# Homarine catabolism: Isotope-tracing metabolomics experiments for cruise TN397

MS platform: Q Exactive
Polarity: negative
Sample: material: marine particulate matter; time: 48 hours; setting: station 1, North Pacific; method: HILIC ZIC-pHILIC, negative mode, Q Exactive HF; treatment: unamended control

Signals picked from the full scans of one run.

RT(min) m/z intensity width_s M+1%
12.81 109.0508 6.2e4 26 -
12.81 203.0569 4.4e4 10 -
12.83 198.0781 2.2e5 57 -
12.83 214.0799 9.5e4 7 -
12.83 188.0935 8.3e4 48 -
12.83 241.0843 6.0e4 22 -
12.83 119.0433 5.7e4 19 -
12.84 61.1152 2.1e5 7 -
12.84 87.0075 1.8e5 145 -
12.84 257.1158 4.4e4 7 -
12.86 61.0174 5.0e5 9 -
12.86 183.9510 4.2e4 13 -
12.87 113.0233 4.3e4 16 -
12.87 171.0057 4.3e4 13 -
12.89 112.0029 4.6e4 6 -
12.90 144.0558 2.9e5 49 -
12.90 137.0346 2.5e5 28 -
12.90 101.0233 2.3e5 213 -
12.90 119.0604 1.7e5 66 -
12.90 166.0614 1.7e5 19 -
12.90 123.0189 1.7e5 10 -
12.90 133.0590 1.5e5 44 -
12.90 188.0572 1.3e5 74 -
12.90 94.0399 1.1e5 37 -
12.90 176.0822 8.8e4 12 -
12.90 199.0733 7.7e4 16 -
12.90 180.0772 7.0e4 18 -
12.90 107.0604 5.4e4 7 -
12.90 91.0389 5.1e4 6 -
12.90 126.0186 5.0e4 16 -
12.92 121.0396 4.2e5 61 -
12.92 134.0714 2.6e5 31 -
12.92 158.0464 1.8e5 13 -
12.92 164.0821 1.3e5 20 -
12.92 210.0782 1.3e5 77 -
12.92 179.0567 1.1e5 28 -
12.92 101.0345 7.6e4 39 -
12.92 108.0443 6.9e4 15 -
12.92 134.0543 5.8e4 24 -
12.93 164.0570 6.0e4 19 -
12.95 213.0735 1.0e5 11 -
12.95 158.0715 9.2e4 75 -
12.95 109.0508 5.7e4 16 -
12.95 156.9423 5.7e4 31 -
12.95 201.0888 5.5e4 25 -
12.95 185.0461 5.1e4 13 -
12.95 131.0605 4.9e4 6 -
12.95 228.0696 4.4e4 10 -
12.95 151.0697 4.3e4 6 -
12.96 184.0622 1.6e5 26 -
12.96 241.0844 5.1e4 13 -
12.96 127.0139 4.8e4 6 -
12.98 186.0779 4.6e5 37 -
12.98 177.0775 3.2e5 97 -
12.98 145.0133 2.3e5 10 -
12.98 202.0729 2.1e5 9 -
12.98 140.0456 2.0e5 15 -
12.98 190.0729 1.8e5 86 -
12.98 191.0568 1.5e5 33 -
12.98 160.0620 1.5e5 10 -
12.98 200.0937 1.3e5 31 -
12.98 201.0777 1.3e5 68 -
12.98 154.0613 1.3e5 27 -
12.98 66.0165 9.0e4 15 -
12.98 137.0710 7.8e4 12 -
12.98 144.0194 7.7e4 6 -
12.98 323.0289 5.6e4 8 -
12.98 219.0882 5.4e4 4 -
12.98 114.0550 4.5e4 17 -
12.98 160.0703 4.2e4 7 -
13.00 61.0020 4.1e5 4 -
13.00 84.0443 9.7e4 57 -
13.00 129.0296 8.4e4 28 -
13.00 68.0242 6.7e4 17 -
13.00 276.9885 5.7e4 10 -
13.00 182.0465 5.6e4 9 -
13.00 83.0320 5.5e4 18 -
13.00 218.0679 5.3e4 7 -
13.01 61.0048 6.6e4 16 -
13.03 341.1091 1.8e5 10 -
13.03 83.9930 5.8e4 19 -
13.03 109.0032 5.4e4 22 -
13.04 99.0076 5.4e4 8 -
13.06 177.0398 2.4e5 11 -
13.07 191.9750 4.1e4 22 -
13.09 61.1153 2.3e5 26 -
13.09 92.0324 1.7e5 6 -
13.09 191.0932 1.3e5 15 -
13.09 100.9845 1.3e5 210 -
13.09 85.0395 9.1e4 43 -
13.09 149.0540 8.3e4 52 -
13.09 125.0710 7.2e4 19 -
13.09 171.1383 5.0e4 48 -
13.09 187.0813 4.8e4 19 -
13.09 139.0615 4.6e4 6 -
13.10 132.0193 1.0e5 16 -
13.10 103.0388 4.6e4 19 -
13.10 123.9991 4.5e4 8 -
13.13 192.9719 6.3e4 25 -
13.13 110.0712 4.4e4 8 -
13.16 243.0998 7.8e4 37 -
13.16 187.0732 6.0e4 19 -
13.16 205.1593 5.6e4 14 -
13.16 80.0106 4.1e4 15 -
13.18 108.0322 5.2e4 17 -
13.18 218.0678 4.3e4 8 -
13.21 211.9118 5.5e4 10 -
13.23 115.0290 1.3e5 30 -
13.23 96.0192 7.1e4 28 -
13.23 124.0141 4.5e4 18 -
13.23 178.0729 4.2e4 7 -
13.24 61.0033 1.1e5 18 -
13.24 228.0697 6.0e4 27 -
13.24 190.0616 5.2e4 13 -
13.24 155.0453 4.9e4 14 -
13.24 99.0076 4.7e4 7 -
13.24 227.0573 4.5e4 10 -
13.24 158.9555 4.4e4 9 -
13.26 99.0552 4.9e4 20 -
13.27 185.0461 5.4e4 8 -
13.27 149.0824 5.4e4 9 -
13.27 139.0615 5.1e4 9 -
13.29 147.0667 4.9e5 68 -
13.29 138.0663 4.3e5 58 -
13.29 149.0459 3.7e5 31 -
13.29 172.0621 3.2e5 67 -
13.29 161.0460 3.0e5 23 -
13.29 173.0825 3.0e5 28 -
13.29 110.0429 2.5e5 10 -
13.29 133.0397 2.1e5 52 -
13.29 146.0351 2.0e5 44 -
13.29 120.0192 1.8e5 46 -
13.29 139.0503 1.7e5 49 -
13.29 161.0824 1.6e5 11 -
13.29 100.0392 1.6e5 83 -
13.29 107.0368 1.4e5 33 -
13.29 185.0826 1.4e5 20 -
13.29 72.0079 1.4e5 131 -
13.29 178.0615 1.3e5 14 -
13.29 151.0616 1.3e5 40 -
13.29 204.0886 1.1e5 82 -
13.29 158.0351 9.8e4 74 -
13.29 123.0301 8.5e4 41 -
13.29 199.0620 8.4e4 46 -
13.29 112.0505 7.9e4 11 -
13.29 211.0734 7.7e4 33 -
13.29 182.0465 7.5e4 20 -
13.29 172.0702 6.5e4 27 -
13.29 141.0296 6.5e4 7 -
13.29 242.1047 6.1e4 9 -
13.29 113.0233 5.8e4 20 -
13.29 217.0725 5.7e4 18 -
13.29 187.0981 5.5e4 8 -
13.29 136.0143 5.1e4 13 -
13.29 168.0407 4.9e4 11 -
13.29 220.0837 4.8e4 33 -
13.29 164.0570 4.3e4 6 -
13.31 75.0075 3.4e5 219 -
13.34 89.0232 1.8e5 19 -
13.34 115.0026 7.0e4 64 -
13.34 183.9509 6.4e4 9 -
13.34 226.0732 6.2e4 16 -
13.34 203.0570 5.7e4 28 -
13.34 114.0549 5.5e4 60 -
13.34 156.9423 5.2e4 24 -
13.34 192.0774 4.1e4 9 -
13.35 87.0440 3.2e5 216 -
13.35 257.9392 5.8e4 7 -
13.35 118.0035 5.5e4 24 -
13.35 92.0130 5.4e4 24 -
13.35 117.0910 4.8e4 29 -
13.37 169.0512 9.9e4 13 -
13.37 241.0843 7.2e4 27 -
13.37 255.0998 6.8e4 9 -
13.37 170.0465 6.8e4 39 -
13.37 218.1045 5.2e4 27 -
13.37 96.0317 4.9e4 6 -
13.37 126.0662 4.9e4 16 -
13.37 119.0434 4.4e4 24 -
13.38 61.0174 4.4e5 9 -
13.38 61.0013 3.8e5 10 -
13.38 108.9363 4.1e4 11 -
13.40 176.0571 7.2e4 73 -
13.42 191.9750 5.8e4 16 -
13.42 135.9700 5.8e4 31 -
13.42 103.0290 5.2e4 8 -
13.42 127.0139 5.1e4 34 -
13.43 99.0188 4.4e5 102 -
13.43 146.0714 2.2e5 41 -
13.43 138.0299 2.0e5 32 -
13.43 68.0242 6.2e4 18 -
13.43 197.0826 4.4e4 15 -
13.45 98.0236 3.7e5 111 -
13.45 76.0028 2.7e5 33 -
13.45 96.0556 2.1e5 55 -
13.45 133.9841 1.1e5 96 -
13.45 112.0393 1.1e5 10 -
13.45 218.0680 5.1e4 6 -
13.45 153.0296 4.9e4 8 -
13.45 84.0205 4.2e4 6 -
